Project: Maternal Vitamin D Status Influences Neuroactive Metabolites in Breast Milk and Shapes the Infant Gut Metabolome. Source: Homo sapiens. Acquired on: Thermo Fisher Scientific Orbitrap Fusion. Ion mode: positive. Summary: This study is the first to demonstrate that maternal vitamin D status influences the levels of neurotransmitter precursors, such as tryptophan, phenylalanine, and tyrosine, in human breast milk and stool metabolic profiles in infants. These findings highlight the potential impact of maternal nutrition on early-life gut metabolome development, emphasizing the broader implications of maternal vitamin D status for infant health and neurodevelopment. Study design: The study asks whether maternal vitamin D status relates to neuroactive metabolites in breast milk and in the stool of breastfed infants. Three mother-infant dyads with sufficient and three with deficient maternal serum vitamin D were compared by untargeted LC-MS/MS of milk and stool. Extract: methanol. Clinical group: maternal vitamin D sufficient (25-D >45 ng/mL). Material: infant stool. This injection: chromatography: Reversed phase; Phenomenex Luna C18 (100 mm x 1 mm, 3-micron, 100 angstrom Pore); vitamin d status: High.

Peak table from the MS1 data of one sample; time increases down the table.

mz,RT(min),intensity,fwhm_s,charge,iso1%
491.3298,18.46,2.6e4,29,-,-
595.3832,18.47,1.2e5,10,1,37
399.3256,18.47,3.6e4,10,1,28
615.3998,18.47,2.3e4,12,-,-
630.4200,18.47,1.9e4,9,-,-
422.2357,18.47,1.7e4,8,-,-
326.3781,18.47,1.6e4,8,-,-
577.3728,18.48,2.5e4,10,1,43
614.3969,18.49,9.8e4,11,-,-
440.4094,18.49,1.6e4,9,-,-
447.2883,18.51,2.7e4,9,-,-
461.3039,18.52,1.9e4,10,1,33
215.9784,18.54,1.8e4,31,-,-
340.3209,18.58,5.6e4,9,1,31
371.2274,18.58,1.6e4,3,-,-
417.2779,18.60,9.2e4,9,1,25
295.2267,18.60,3.3e4,11,-,-
371.3373,18.60,2.2e4,2,-,-
431.3153,18.61,3.6e4,10,1,35
198.1853,18.61,2.7e4,9,-,-
313.2373,18.62,4.2e4,10,1,25
517.2937,18.62,2.3e4,7,-,-
368.0190,18.62,1.7e4,8,-,-
331.2478,18.62,6.1e4,11,1,20
149.0233,18.63,1.2e5,19,-,-
452.3730,18.63,2.6e4,9,-,-
243.0838,18.63,1.6e4,15,-,-
177.0546,18.64,6.4e4,10,-,-
223.0965,18.64,4.1e4,11,-,-
129.0547,18.65,8.3e4,10,-,-
371.3008,18.68,4.4e4,9,-,-
572.4513,18.68,1.8e4,8,-,-
111.5220,18.68,2.4e4,81,-,-
355.2632,18.75,4.6e4,33,-,-
647.2698,18.75,1.8e4,6,-,-
356.3523,18.76,2.3e4,8,1,28
269.1284,18.77,7.7e4,9,-,-
371.3300,18.77,4.8e4,9,-,-
270.1318,18.79,1.6e4,10,-,-
371.3331,18.81,3.5e4,7,-,-
